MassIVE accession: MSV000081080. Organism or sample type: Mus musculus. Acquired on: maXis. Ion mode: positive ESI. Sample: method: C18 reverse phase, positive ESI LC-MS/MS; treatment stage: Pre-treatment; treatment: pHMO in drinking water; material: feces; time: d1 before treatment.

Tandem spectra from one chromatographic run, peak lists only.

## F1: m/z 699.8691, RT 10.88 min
**STRONG [> 15 %]** 115.0837; 344.2386; 373.2612; 375.2613; 389.2785; 431.3062; 433.3061; 438.3200; 447.3212; 460.3356; 460.8333; 461.3279; 467.3385; 489.3513; 491.3518; 505.3669; 547.3973; 549.4011; 563.4130; 608.4484; 621.4520; 665.4900; 679.5078; 696.5073; 696.7548; 696.8426; 697.0106; 697.1831; 697.2468; 697.5074

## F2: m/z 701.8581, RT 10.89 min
**STRONG [> 15 %]** 701.8582
**WEAK [≤ 15 %]** 351.2491; 371.2599; 373.2601; 389.2769; 402.2873; 409.2905; 409.7943; 410.2926; 431.3116; 431.8049; 433.3071; 438.3161; 447.3236; 460.3294; 460.8352; 467.8436; 489.3486; 489.8540; 491.3497; 496.3621; 505.3672; 518.3737; 547.3898; 563.4161; 621.4636; 679.5061

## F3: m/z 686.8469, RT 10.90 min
**STRONG [> 15 %]** 686.8464
**WEAK [≤ 15 %]** 108.0974; 157.1347; 380.2715; 380.7702; 389.2685; 409.2930; 409.7938; 438.3152; 447.3205; 467.3360; 467.8457; 496.3607; 496.8581; 505.3770; 525.8900; 563.4179; 667.4974; 667.8298; 668.1611; 670.9868; 679.5076

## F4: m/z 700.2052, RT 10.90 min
**STRONG [> 15 %]** 117.0996; 313.2198; 351.2509; 373.2688; 380.7736; 389.2755; 402.2836; 409.2927; 431.3083; 433.3065; 438.3165; 438.8197; 447.3225; 460.3308; 467.3401; 489.3507; 489.8547; 491.3531; 505.3665; 518.8799; 549.3907; 563.4113; 576.9245; 621.4585; 666.4886; 679.5030; 696.5040; 696.7518; 697.0031; 697.2499; 697.5126

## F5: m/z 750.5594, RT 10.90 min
**STRONG [> 15 %]** 750.5583
**WEAK [≤ 15 %]** 175.1416; 311.2083; 343.2451; 351.2451; 409.2894; 419.2858; 424.3028; 446.3180; 463.3166; 475.3338; 477.3312; 489.3428; 496.3587; 505.3673; 511.3662; 533.8883; 540.8806; 545.4193; 549.4012; 649.7285; 665.4877; 686.8461; 687.1838; 701.5208; 701.6342; 701.8533; 702.1899; 702.5303; 702.8607; 703.1882; 708.0417; 730.8834; 739.2089; 747.5426; 748.1452

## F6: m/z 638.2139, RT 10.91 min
**STRONG [> 15 %]** 638.2141
**WEAK [≤ 15 %]** 151.0970; 195.7957; 199.0022; 277.1918; 295.1891; 308.2273; 337.2486; 338.2204; 340.2049; 357.2475; 367.2389; 374.2641; 410.7769; 417.2969; 418.2816; 468.3373; 475.8426; 483.3570; 490.3537; 495.8495; 508.6896; 511.3520; 551.7289; 569.9179; 613.0547; 628.9421; 633.6724; 635.2398

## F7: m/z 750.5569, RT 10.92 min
**STRONG [> 15 %]** 750.5560
**WEAK [≤ 15 %]** 99.0863; 165.1134; 233.1927; 321.2112; 344.2382; 424.2933; 446.8125; 447.3217; 467.3452; 467.8356; 489.3549; 504.3577; 505.3640; 535.3851; 553.9099; 579.4119; 591.4336; 620.4504; 651.4690; 687.1808; 695.4923; 701.5203; 701.8555; 702.1853; 702.5206; 702.8579; 711.9824; 745.2479; 746.8737

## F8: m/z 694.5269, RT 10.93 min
**STRONG [> 15 %]** 175.1464; 179.1307; 273.2050; 343.2344; 344.2465; 371.2605; 372.2584; 373.2625; 375.2587; 389.2751; 402.2851; 402.7879; 409.2959; 431.3070; 431.8076; 433.3033; 438.3168; 438.8133; 447.3182; 460.3275; 460.8320; 467.3432; 467.8347; 489.3441; 489.8540; 496.3607; 505.3664; 517.3713; 525.3817; 547.3974; 554.4154; 582.4278; 596.4312; 665.4854; 668.4949; 692.9949

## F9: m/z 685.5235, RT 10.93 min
**STRONG [> 15 %]** 99.0843; 117.0978; 186.1347; 313.2198; 351.2483; 351.7524; 380.2658; 380.7745; 389.2750; 409.2929; 438.3143; 438.8199; 447.3214; 467.3368; 467.8392; 496.3598; 505.3664; 525.3818; 554.8998; 563.4102; 621.4564; 679.5020; 681.5112; 682.1718; 682.5040; 682.8387

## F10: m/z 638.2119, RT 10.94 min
**STRONG [> 15 %]** 133.0946; 199.0127; 264.1129; 355.2869; 367.2312; 383.0441; 418.2721; 454.8290; 461.3133; 465.9878; 466.9839; 482.3463; 489.8369; 497.8508; 499.8311; 519.0393; 525.8872; 533.8913; 546.3794; 547.3885; 577.4284; 584.9293; 591.9149; 638.2089

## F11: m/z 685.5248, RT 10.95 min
**STRONG [> 15 %]** 117.0987; 175.1438; 313.2144; 322.2225; 331.2295; 380.2698; 380.7662; 389.2736; 409.2927; 409.7922; 438.3150; 447.3203; 467.3403; 496.3579; 496.8608; 505.3657; 554.3995; 563.4122; 621.4557; 622.4565; 679.5034; 682.5051; 682.8405

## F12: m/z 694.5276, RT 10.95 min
**STRONG [> 15 %]** 117.0968; 157.1127; 175.1437; 197.1257; 373.2618; 380.2711; 380.7708; 389.2777; 394.2798; 402.7799; 409.2909; 429.3080; 431.3077; 431.8106; 433.3058; 438.3167; 460.3302; 467.3317; 477.3290; 489.3479; 489.8417; 490.3544; 491.3447; 496.3566; 505.3612; 518.3789; 525.3802; 547.3956; 549.3923; 554.4092; 583.9211; 605.9662; 621.4639; 674.9847; 691.5060; 692.8364

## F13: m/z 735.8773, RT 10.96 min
**STRONG [> 15 %]** 687.1793; 735.8807
**WEAK [≤ 15 %]** 90.9792; 157.1090; 226.9708; 299.2147; 331.2273; 358.2460; 394.2798; 447.3219; 453.3173; 467.3371; 506.3719; 525.3769; 563.4105; 642.8203; 679.5145; 686.8438; 687.2613; 687.5104; 687.8525; 688.1773; 688.5218; 688.8363; 716.1945; 716.5283; 716.8594; 717.5604; 718.7632; 732.0020; 732.8726; 733.0113; 733.5439

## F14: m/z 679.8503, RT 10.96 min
**STRONG [> 15 %]** 117.0989; 175.1438; 186.1328; 255.1736; 313.2191; 322.2258; 332.2401; 351.2471; 371.2637; 380.2692; 389.2751; 409.2936; 409.7954; 438.3163; 438.8185; 447.3213; 466.3312; 467.3383; 467.8374; 496.3585; 496.8614; 505.3685; 516.3704; 524.3678; 525.3791; 525.8829; 553.8951; 554.9052; 563.4070; 611.9362; 612.4453
**WEAK [≤ 15 %]** 157.1320; 379.2650; 380.7767; 516.8660; 621.4558

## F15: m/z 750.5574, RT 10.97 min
**STRONG [> 15 %]** 750.5578
**WEAK [≤ 15 %]** 165.1116; 175.1469; 179.1276; 331.2273; 359.2404; 373.2612; 380.2725; 389.2715; 405.2687; 409.2905; 438.3188; 446.3189; 447.3230; 467.3427; 467.8442; 475.3374; 482.8564; 504.3589; 505.3599; 525.3830; 533.8825; 562.9074; 591.4365; 621.4520; 637.4446; 679.5070; 686.8480; 687.1786; 695.5075; 701.5222; 701.8559; 702.1885; 702.5240; 702.8588

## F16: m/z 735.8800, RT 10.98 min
**STRONG [> 15 %]** 735.8806
**WEAK [≤ 15 %]** 117.0983; 331.2267; 380.7643; 395.2672; 409.2893; 424.3101; 424.8025; 447.3188; 453.3223; 454.3273; 495.8571; 496.3430; 511.3655; 525.3765; 533.3771; 569.4030; 621.4604; 647.4738; 667.8389; 679.5020; 680.4999; 686.8429; 686.9487; 687.1778; 687.5121; 687.8464; 688.1876; 701.5029; 716.1971; 716.5332; 716.9129; 730.2081; 731.5625; 733.0074; 733.2684

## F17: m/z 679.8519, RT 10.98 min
**STRONG [> 15 %]** 117.0979; 157.1138; 175.1454; 186.1347; 233.1888; 313.2161; 322.2246; 331.2310; 351.2471; 351.7471; 371.2646; 380.2699; 389.2763; 390.2739; 409.2923; 409.7949; 429.3098; 438.3182; 438.8181; 439.3231; 447.3210; 448.3245; 466.3295; 467.3394; 467.8409; 495.3610; 496.3615; 496.8587; 505.3679; 525.3828; 525.8832; 554.4011; 554.9062; 563.4124; 583.4388; 641.4840

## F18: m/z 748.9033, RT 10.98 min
**STRONG [> 15 %]** 175.1436; 215.1563; 331.2286; 351.2535; 389.2744; 395.2844; 409.2870; 417.2973; 417.7949; 446.3091; 446.8124; 447.3210; 467.3371; 475.3360; 489.3504; 525.3874; 562.3972; 562.9030; 637.4506; 665.4847; 686.8445; 687.1813; 701.5195; 701.8572; 702.1920; 702.5231; 703.1835; 737.5471; 745.2072; 745.5424; 745.8752; 746.5515

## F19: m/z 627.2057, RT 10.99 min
**STRONG [> 15 %]** 624.4227; 625.4265; 627.2054
**WEAK [≤ 15 %]** 90.9813; 158.9780; 179.1116; 255.0744; 295.1201; 309.2431; 321.2186; 355.0196; 359.2484; 360.2250; 361.1726; 375.2638; 393.2353; 395.7781; 401.7647; 403.2684; 418.2927; 438.3185; 438.8359; 490.4930; 496.3486; 518.3759; 534.3626; 540.3517; 592.4474; 614.4520; 624.1287; 625.3312

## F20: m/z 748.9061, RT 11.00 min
**STRONG [> 15 %]** 89.0668; 186.1359; 257.8508; 331.2299; 387.2629; 388.2664; 395.7697; 405.2734; 417.2874; 438.3116; 447.3219; 448.3141; 475.3359; 475.8346; 504.8639; 505.3688; 533.3846; 540.8885; 562.4019; 583.4288; 621.4650; 679.5010; 680.5132; 695.5008; 701.5236; 701.8546; 702.1895; 702.5241; 737.5507; 745.2061; 745.5552; 745.8887; 746.2159

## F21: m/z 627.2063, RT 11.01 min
**STRONG [> 15 %]** 245.1308; 347.9074; 447.3184; 491.2290; 533.9010; 540.9153; 541.3824; 581.3900; 605.9470; 624.4155; 625.4197; 627.2079
**WEAK [≤ 15 %]** 187.1390; 216.1579; 221.0163; 233.8256; 265.0996; 287.1390; 320.2327; 349.0207; 366.7481; 380.7759; 395.2921; 405.2673; 431.1120; 432.2926; 453.3258; 506.3465; 511.3916; 519.3820; 533.3867; 549.3956; 582.4019; 591.0262

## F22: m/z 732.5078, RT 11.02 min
**STRONG [> 15 %]** 686.8454; 687.1788; 687.5150; 687.8507
**WEAK [≤ 15 %]** 233.1919; 351.7477; 380.2719; 389.2716; 395.2805; 395.7778; 409.2900; 420.2973; 424.2944; 424.8023; 447.3240; 453.3251; 453.8231; 467.3352; 467.8359; 477.3341; 482.3441; 482.8503; 496.3696; 505.3685; 511.3661; 511.8723; 540.3854; 686.9744; 688.1760; 688.5055; 709.5109; 730.2056; 730.5400; 730.8708

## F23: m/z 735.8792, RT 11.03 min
**STRONG [> 15 %]** 735.8799
**WEAK [≤ 15 %]** 117.0975; 186.1342; 331.2272; 361.2466; 371.2586; 380.2661; 389.2722; 395.7739; 409.2910; 410.2927; 419.2905; 438.3127; 447.3192; 448.3233; 453.3181; 467.3394; 482.3504; 482.8416; 496.3604; 511.3666; 525.3810; 540.3882; 593.4163; 621.4602; 679.5060; 686.8431; 687.1766; 687.5122; 687.8484; 688.1748; 733.0224; 733.2747; 733.7869

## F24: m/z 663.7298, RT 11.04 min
**STRONG [> 15 %]** 158.9741; 663.7296
**WEAK [≤ 15 %]** 108.0921; 151.0986; 226.9674; 253.1848; 333.2065; 359.7222; 366.2481; 380.2761; 402.3055; 416.9629; 439.2963; 476.3323; 493.0176; 495.2935; 495.3554; 511.3626; 527.3595; 555.8942; 568.4066; 578.9073; 591.9037; 606.4250; 618.8486; 619.3878; 620.9407; 621.9357; 634.4248; 649.4704; 660.2346; 662.1369

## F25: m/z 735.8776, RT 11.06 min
**STRONG [> 15 %]** 735.8774
**WEAK [≤ 15 %]** 117.0986; 389.2762; 395.2775; 395.7774; 402.2866; 409.2887; 419.2868; 438.3120; 447.3144; 453.3181; 453.8267; 467.3347; 477.3281; 482.3445; 496.3608; 505.3656; 525.3745; 554.4099; 686.8411; 687.1761; 687.5101; 687.8402; 688.1774; 733.2852; 733.5291; 733.7768

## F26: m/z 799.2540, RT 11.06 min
**STRONG [> 15 %]** 799.2532
**WEAK [≤ 15 %]** 157.1372; 255.1684; 277.2196; 289.1825; 291.2280; 449.2900; 453.3063; 461.3271; 467.3387; 475.8291; 511.3681; 511.8518; 518.3793; 547.3813; 548.3840; 686.8432; 687.1799; 687.5123; 687.5558; 687.8309; 730.2045; 735.5317; 736.2396; 736.5465; 744.8720; 750.2225; 750.5526; 750.8842; 751.2183; 751.5505; 776.6199; 778.4988; 779.5687; 786.5681; 790.7497

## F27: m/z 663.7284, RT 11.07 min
**STRONG [> 15 %]** 475.8260; 663.7271
**WEAK [≤ 15 %]** 87.0515; 90.9828; 135.0950; 137.1128; 163.0117; 342.2479; 368.2476; 377.2672; 381.2466; 395.2557; 421.2743; 424.8083; 432.7870; 437.2610; 454.9882; 468.3407; 490.3630; 541.3809; 547.3860; 649.4485; 659.7737; 661.2043

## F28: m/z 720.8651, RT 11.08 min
**STRONG [> 15 %]** 720.8653
**WEAK [≤ 15 %]** 115.0819; 117.0967; 344.2371; 373.2541; 380.2674; 409.2881; 431.3059; 438.3163; 438.8148; 447.3163; 547.3919; 576.9250; 604.4266; 680.5016; 697.4960; 701.5143; 701.8761; 702.5209; 717.8481

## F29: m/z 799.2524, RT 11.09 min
**STRONG [> 15 %]** 799.2523
**WEAK [≤ 15 %]** 233.1920; 316.7075; 344.2402; 389.2743; 424.2842; 461.3245; 462.3062; 467.3320; 490.8836; 491.3462; 496.8575; 497.3558; 510.3545; 563.4043; 564.4097; 606.9708; 663.7464; 679.5063; 685.9870; 686.1661; 686.8390; 687.1776; 687.8383; 721.5237; 721.8583; 735.5433; 735.8795; 736.2003; 750.5588; 750.8873; 751.2115; 751.5615; 784.5532; 795.5877; 797.2712

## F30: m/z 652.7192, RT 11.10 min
**STRONG [> 15 %]** 475.8406; 535.3845; 652.7178
**WEAK [≤ 15 %]** 166.1339; 308.2141; 310.9390; 366.2507; 383.1704; 401.7901; 403.0902; 409.8396; 417.2905; 432.7864; 445.9624; 455.8700; 461.3110; 462.3147; 469.9934; 482.8502; 490.3491; 493.3339; 504.0194; 504.3542; 513.8546; 519.8649; 561.6490; 568.8996; 577.4077; 637.4508; 637.8273; 637.9515; 649.4833; 650.3750; 650.4561

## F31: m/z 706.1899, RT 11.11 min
**STRONG [> 15 %]** 686.8417; 687.1758; 687.5125; 706.1882
**WEAK [≤ 15 %]** 99.0886; 117.0978; 158.1356; 215.1552; 351.2416; 380.2664; 389.2704; 429.3089; 438.8160; 445.2989; 447.3188; 451.2810; 467.3358; 496.3557; 496.8603; 525.8946; 549.3831; 561.3951; 612.4517; 621.4557; 652.7202; 663.7327; 674.5081; 674.7557; 679.5006; 687.8412; 702.5135; 702.8367; 702.8742; 703.1873

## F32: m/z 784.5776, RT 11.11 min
**STRONG [> 15 %]** 784.5769
**WEAK [≤ 15 %]** 115.0821; 266.1867; 335.2265; 373.2577; 380.7736; 381.2574; 410.2747; 460.3239; 467.3439; 475.3379; 496.3530; 526.3728; 532.3808; 540.3805; 584.4247; 590.4186; 590.9115; 621.4505; 642.4791; 686.3960; 686.8397; 713.3061; 715.8623; 716.4931; 720.8551; 721.1894; 735.5416; 735.8790; 736.0284; 736.2092; 736.5421; 736.8764; 737.2162; 779.6343; 781.9391

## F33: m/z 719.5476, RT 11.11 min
**STRONG [> 15 %]** 117.0982; 157.1285; 331.2261; 351.2424; 371.2626; 374.2613; 375.2596; 380.2653; 389.2713; 402.2806; 409.2883; 431.3086; 433.3029; 438.3161; 438.8107; 447.3187; 460.3285; 467.3289; 491.3480; 496.8664; 505.3654; 525.3774; 583.4249; 605.4404; 607.4420; 667.5063; 679.4966; 716.1927

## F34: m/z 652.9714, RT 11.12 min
**STRONG [> 15 %]** 652.9706
**WEAK [≤ 15 %]** 117.1020; 175.0105; 175.1525; 244.1871; 259.1840; 328.2456; 329.2260; 338.7079; 379.1734; 387.2639; 388.2543; 475.3210; 511.3888; 511.4245; 528.3813; 534.3789; 540.3897; 555.9059; 619.4626; 639.1341; 648.3240; 648.7949; 649.7285; 650.0716

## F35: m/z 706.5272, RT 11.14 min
**STRONG [> 15 %]** 706.5266
**WEAK [≤ 15 %]** 117.0968; 175.1413; 351.2467; 371.2669; 380.2674; 383.2617; 389.2775; 408.2814; 409.2849; 437.8040; 438.3155; 438.8133; 445.2982; 447.3249; 496.3684; 505.3618; 525.4071; 574.9163; 583.9311; 603.4421; 621.4655; 679.4960; 686.8387; 687.1821; 687.5071; 687.8445; 702.8310; 702.8735

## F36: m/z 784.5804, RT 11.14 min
**STRONG [> 15 %]** 784.5807
**WEAK [≤ 15 %]** 329.2072; 331.2249; 381.2484; 431.8034; 438.3060; 438.8227; 439.3061; 467.3382; 468.3336; 483.8602; 491.3423; 497.3484; 525.3792; 526.3701; 584.4268; 664.2618; 711.7538; 721.2120; 735.5469; 735.8737; 736.2188; 736.5449; 736.8896; 753.5806; 773.3015; 778.7963

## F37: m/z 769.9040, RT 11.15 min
**STRONG [> 15 %]** 721.2058; 721.5352; 721.8643; 769.9041
**WEAK [≤ 15 %]** 117.1024; 157.1303; 158.9722; 235.1706; 313.2317; 331.2466; 342.2343; 379.2635; 388.2713; 438.3171; 446.3550; 475.3377; 489.3658; 491.3423; 518.3959; 563.4090; 657.5258; 687.1716; 695.5073; 696.4927; 706.1773; 709.5046; 720.8638; 720.9428; 720.9908; 722.2029; 722.4435; 722.5475; 723.7265; 726.8854; 745.1633; 761.7795

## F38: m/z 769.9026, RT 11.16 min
**STRONG [> 15 %]** 769.9031
**WEAK [≤ 15 %]** 87.0488; 90.9835; 157.1335; 166.1364; 175.1410; 186.1388; 194.1319; 361.2414; 380.7913; 438.3106; 445.3301; 463.3203; 475.3423; 489.3695; 533.3796; 562.4011; 563.4215; 591.4216; 663.4772; 706.1952; 706.5287; 719.2187; 720.8649; 721.2009; 721.5346; 721.8707; 722.1961; 722.5378; 725.2279; 733.7988; 750.5328; 750.8839; 767.5682; 767.6959

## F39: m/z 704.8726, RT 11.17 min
**STRONG [> 15 %]** 99.0841; 117.0993; 186.1396; 233.1918; 313.2191; 331.2323; 351.2409; 380.2686; 389.2739; 409.2908; 438.3104; 439.3158; 447.3203; 467.3387; 467.8322; 468.3360; 496.3604; 496.8575; 505.3644; 525.3799; 554.4159; 554.9064; 621.4515; 679.4971; 701.5208; 701.8546; 702.1967; 702.5566

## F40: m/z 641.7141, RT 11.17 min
**STRONG [> 15 %]** 641.7137
**WEAK [≤ 15 %]** 89.0646; 151.0950; 213.2673; 277.2399; 311.1153; 323.7130; 327.2548; 341.1571; 358.7313; 359.2473; 364.7545; 374.2610; 374.7545; 375.2588; 392.2727; 395.2748; 397.2693; 401.9308; 464.0662; 466.8322; 475.3207; 477.3155; 482.3273; 488.3365; 494.0113; 509.3282; 523.0405; 565.3868; 583.9289; 606.9335; 607.8154; 624.0871; 638.2124
